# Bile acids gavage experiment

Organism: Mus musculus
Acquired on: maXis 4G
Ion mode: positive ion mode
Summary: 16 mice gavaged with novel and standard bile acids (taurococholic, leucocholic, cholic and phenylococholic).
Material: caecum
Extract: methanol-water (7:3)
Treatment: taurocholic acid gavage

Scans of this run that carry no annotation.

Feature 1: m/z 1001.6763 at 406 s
104.1107	77
184.0743	59
480.3420	350
481.3456	92
482.3551	47
522.3526	999
523.3562	272
524.3561	42
544.3354	90

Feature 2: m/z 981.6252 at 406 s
104.1120	205
184.0734	107
496.3401	161
497.3457	154
502.3212	312
518.3169	149
522.3531	443
544.3347	999
545.3365	411
546.3415	126

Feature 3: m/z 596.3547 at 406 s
122.0630	376
140.0737	310
158.0827	375
176.0945	258
184.0739	999
220.0364	201
276.0652	208
337.2505	187
462.2626	278
542.3229	216

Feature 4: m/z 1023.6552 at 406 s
104.1103	317
184.0751	133
496.3412	189
502.3228	204
503.3294	105
522.3553	245
523.3595	95
544.3340	999
545.3390	286
546.3404	114

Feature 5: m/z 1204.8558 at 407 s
104.1096	31
480.3394	112
496.3413	46
502.3340	43
503.3326	31
522.3530	130
523.3598	30
544.3328	999
545.3353	266
546.3418	83

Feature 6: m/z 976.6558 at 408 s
104.1113	155
184.0732	94
480.3442	287
496.3376	517
497.3358	200
518.3183	136
522.3555	344
523.3627	100
544.3340	999
545.3390	243

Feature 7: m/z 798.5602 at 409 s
104.1097	283
184.0708	102
355.2595	82
443.2514	292
444.2524	80
485.2618	97
502.3228	999
503.3247	249
504.3464	141
544.3408	69

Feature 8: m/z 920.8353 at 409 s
403.1890	157
438.2971	429
439.2903	184
480.3001	180
480.3434	205
518.3218	154
522.3539	256
544.3315	999
545.3372	385
646.3124	122

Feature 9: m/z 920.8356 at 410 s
332.1597	187
438.2954	999
439.2960	219
464.3202	302
480.3430	251
518.3161	200
522.3497	356
544.3329	914
545.3399	243
645.3106	197

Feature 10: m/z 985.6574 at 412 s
104.1111	45
184.0753	84
464.3116	119
518.3195	30
522.3527	999
523.3557	283
524.3572	51

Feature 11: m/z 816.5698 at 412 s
104.1106	488
184.0737	468
464.3170	138
485.2614	436
486.2610	102
487.2818	74
518.3171	240
519.3202	157
544.3322	999
545.3381	301

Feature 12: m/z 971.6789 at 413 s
104.1117	125
184.0763	66
464.3088	217
486.2927	99
507.2695	62
508.2792	59
508.3729	523
509.3811	143
510.3517	999
511.3535	282

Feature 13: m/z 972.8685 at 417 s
246.1566	428
431.2378	407
464.3112	999
488.2577	692
489.2595	199
506.3486	351
507.2633	268
510.3525	640
544.3350	549
559.2977	362

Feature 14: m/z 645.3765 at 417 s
122.0619	120
140.0741	126
152.0727	244
188.0916	410
206.1018	121
220.0373	127
341.3028	999
342.3065	302
542.3196	187
560.3334	185

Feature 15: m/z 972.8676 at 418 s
246.1538	462
317.1927	194
356.1903	197
431.2333	327
464.3098	719
488.2581	999
489.2532	250
510.3532	252
559.2859	445
560.2990	190

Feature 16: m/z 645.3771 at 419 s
140.0710	91
152.0732	114
170.0805	86
188.0923	252
220.0359	98
341.3021	999
342.3103	208
351.2470	80
560.3362	214
561.3331	119

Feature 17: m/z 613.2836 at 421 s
110.0612	152
122.0661	149
140.0719	345
158.0825	357
176.0936	317
220.0344	180
317.2068	701
341.3053	999
342.3054	315
462.2646	275

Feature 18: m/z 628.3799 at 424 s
122.0636	387
140.0738	316
152.0723	504
170.0810	192
188.0933	999
189.0957	168
206.1043	279
220.0353	286
276.0600	355
544.3361	701

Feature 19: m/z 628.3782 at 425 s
122.0624	322
140.0716	211
152.0719	383
170.0826	219
188.0918	999
189.0963	95
220.0361	509
276.0607	459
544.3394	641
545.3423	147

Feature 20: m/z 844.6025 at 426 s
146.9853	78
184.0736	38
487.2760	353
488.2769	87
544.3323	34
546.3524	999
547.3510	279
548.3602	66

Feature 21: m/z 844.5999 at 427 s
146.9855	108
341.2989	52
487.2762	330
488.2803	88
546.3503	999
547.3511	302
548.3600	94

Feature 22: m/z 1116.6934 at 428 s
184.0741	542
301.1521	252
305.1841	48
522.3527	64
524.3683	999
525.3712	269
593.3303	133
594.3410	40
637.3057	34

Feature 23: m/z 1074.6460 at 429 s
180.1027	133
301.1528	999
302.1558	233
305.1838	305
306.1868	54
482.3235	97
593.3317	827
594.3357	265
595.3359	54

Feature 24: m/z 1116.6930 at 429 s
184.0735	737
301.1565	234
302.1542	70
305.1841	142
522.3495	115
524.3715	999
525.3715	314
526.3717	78
593.3300	334
594.3417	71

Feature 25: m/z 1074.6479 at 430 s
180.1035	157
301.1532	999
302.1585	149
305.1841	253
306.1862	58
482.3219	112
483.3199	40
593.3300	700
594.3339	276
595.3354	56

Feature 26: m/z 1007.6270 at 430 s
184.0742	234
341.3019	374
464.3102	194
465.3135	54
482.3222	999
483.3228	298
484.3289	59
524.3688	359
525.3699	80
526.2916	94

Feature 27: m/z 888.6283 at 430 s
198.0548	46
216.0643	69
310.3094	47
341.3041	686
342.3045	141
464.3112	279
465.3117	42
482.3209	999
483.3260	240
484.3269	59

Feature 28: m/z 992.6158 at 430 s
184.0768	52
341.3006	520
342.3032	138
464.3116	136
465.3174	134
482.3214	999
483.3275	199
504.3030	73
526.3025	71
546.3438	58

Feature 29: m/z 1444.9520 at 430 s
341.3057	79
464.3096	47
482.3212	999
483.3227	224
504.3063	106
524.3686	75
527.3177	38
546.3463	40
963.6324	138
964.6467	49

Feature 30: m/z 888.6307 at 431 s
104.1104	77
216.0571	41
341.3028	616
342.3086	199
421.2724	61
464.3100	192
465.3236	58
482.3235	999
483.3268	239
546.3482	139

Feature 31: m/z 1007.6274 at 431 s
184.0722	100
341.3023	209
342.3069	58
464.3093	106
482.3219	574
483.3251	134
524.3691	999
525.3716	288
526.3730	71
546.3490	132

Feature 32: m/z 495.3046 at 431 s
86.1033	95
95.0907	97
97.1050	83
98.9886	626
104.1112	317
125.0035	217
155.0128	873
184.0742	999
185.0782	83
339.2921	71

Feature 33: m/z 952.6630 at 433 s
104.1123	106
184.0729	61
341.3007	61
421.2648	32
487.2766	156
524.3662	207
525.3694	85
546.3489	999
547.3560	365
548.3456	57

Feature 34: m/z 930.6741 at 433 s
104.1108	70
184.0765	166
341.2999	56
342.3088	41
506.3710	60
524.3691	999
525.3710	234
526.3798	53
546.3516	170
547.3553	80

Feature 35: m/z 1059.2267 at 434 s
104.1116	144
524.3665	847
525.3801	154
526.3085	101
526.3798	87
546.3500	999
547.3597	383
548.3567	99
1047.7394	240
1048.7209	80

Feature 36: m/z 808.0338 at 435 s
104.1134	198
184.0746	181
487.2940	46
524.3629	306
525.3789	71
526.3753	67
546.3472	999
547.2244	44
547.3563	458
548.3569	43

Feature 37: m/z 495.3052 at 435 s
98.9892	601
104.1104	48
116.9999	59
125.0027	54
155.0130	999
157.0156	35
173.0242	64
184.0733	312
229.0488	41
337.2446	45

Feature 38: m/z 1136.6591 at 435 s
104.1122	64
487.2781	44
524.3667	177
525.3565	53
546.3512	999
547.3545	269
548.3616	76

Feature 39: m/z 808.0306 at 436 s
86.1029	50
104.1131	147
184.0735	550
246.1266	59
271.2345	55
333.1689	59
341.3010	105
524.3657	310
546.3489	999
547.3494	283

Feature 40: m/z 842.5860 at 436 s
104.1113	315
487.2772	366
488.2817	69
546.2712	34
546.3493	999
547.3528	277
548.3522	49

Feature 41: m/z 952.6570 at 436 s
104.1106	137
184.0770	46
487.2661	46
487.2912	66
488.2874	48
504.2985	52
524.3684	128
546.3494	999
547.3525	265
548.3542	130

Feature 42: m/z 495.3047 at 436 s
86.1001	62
97.1072	50
98.9878	446
104.1105	113
121.1048	52
125.0063	35
155.0126	999
161.1361	35
175.1499	41
184.0738	446

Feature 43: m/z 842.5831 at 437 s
104.1114	309
487.2769	270
488.2817	96
546.3510	999
547.3543	242
548.3572	40

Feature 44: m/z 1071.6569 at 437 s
104.1107	110
487.2828	59
524.3723	82
525.3904	37
546.3499	999
547.3557	384
548.2938	322
548.3561	43
549.3023	68
1069.7112	45

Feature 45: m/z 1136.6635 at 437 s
104.1104	82
341.3035	46
487.2771	59
524.3687	179
526.3776	49
546.2880	49
546.3491	999
547.3521	349
548.3546	49
613.2935	55

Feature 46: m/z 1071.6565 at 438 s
104.1142	57
301.1508	41
487.2710	55
524.3695	116
546.3505	999
547.3483	267
548.2917	450
549.2983	162
591.3174	57
592.3265	45

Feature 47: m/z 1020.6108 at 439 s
184.0739	139
341.3037	862
342.3065	308
421.2706	205
508.3055	380
524.3681	999
525.3710	280
526.3136	848
527.3092	303
546.3484	639

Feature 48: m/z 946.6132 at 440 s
104.1088	92
341.3060	133
421.2752	90
466.3254	167
482.3253	94
487.2663	141
546.3531	999
547.3535	326
548.2827	100
572.3760	109

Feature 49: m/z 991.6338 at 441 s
341.3016	108
448.3162	41
466.3272	999
467.3312	215
468.3376	44
524.3703	516
525.3696	181
526.3113	125
546.3515	130
547.3582	42

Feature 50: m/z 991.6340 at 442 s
341.3033	159
421.2682	76
448.3190	60
466.3267	999
467.3289	246
468.3375	54
524.3690	417
525.3690	114
526.3140	128
546.3527	72

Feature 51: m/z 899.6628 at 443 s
155.0116	98
294.3180	92
312.3258	93
448.3141	93
455.3320	893
456.3315	169
466.3270	999
467.3201	241
468.3190	59
526.3158	59

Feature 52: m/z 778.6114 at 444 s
184.0739	289
346.2684	34
455.3312	999
456.3346	298
457.3338	51

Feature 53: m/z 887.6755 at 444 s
104.1112	43
235.1108	32
294.3115	37
341.3020	37
455.2782	58
455.3337	999
456.3353	241
457.3346	70
466.3296	166
467.3196	84

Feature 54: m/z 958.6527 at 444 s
341.3026	939
342.3112	191
421.2690	279
422.2678	152
466.3262	620
467.3279	226
508.3002	396
524.3657	147
526.3161	999
527.3197	178

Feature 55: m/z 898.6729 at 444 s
294.3127	129
341.2689	102
341.3025	216
448.3112	137
455.3298	999
456.3385	261
462.2614	195
466.3294	907
467.3303	326
480.2769	171

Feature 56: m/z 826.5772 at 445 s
106.0542	77
155.0113	76
260.0521	86
341.3020	999
342.3072	179
354.2972	93
421.2692	310
508.3002	146
526.3098	282
527.3129	77

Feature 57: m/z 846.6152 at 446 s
104.1111	246
207.9989	44
461.2600	99
487.2767	281
488.2855	88
546.3512	999
547.3540	270
548.2932	397
548.3589	54
549.2938	72

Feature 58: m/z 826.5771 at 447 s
106.0539	104
155.0129	109
260.0532	69
341.3019	999
342.3050	216
354.2961	97
421.2688	253
508.2969	137
526.3096	213
530.3532	108

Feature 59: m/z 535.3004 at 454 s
86.1027	50
104.1106	260
105.1155	61
125.0030	142
184.0735	999
195.0033	189
341.3049	82
355.3097	43
449.2602	48
535.3071	91

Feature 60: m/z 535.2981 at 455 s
104.1128	88
140.0720	112
145.0898	90
176.9900	72
184.0740	999
195.0016	190
341.2955	46
341.3133	53
355.3259	51
535.2977	66
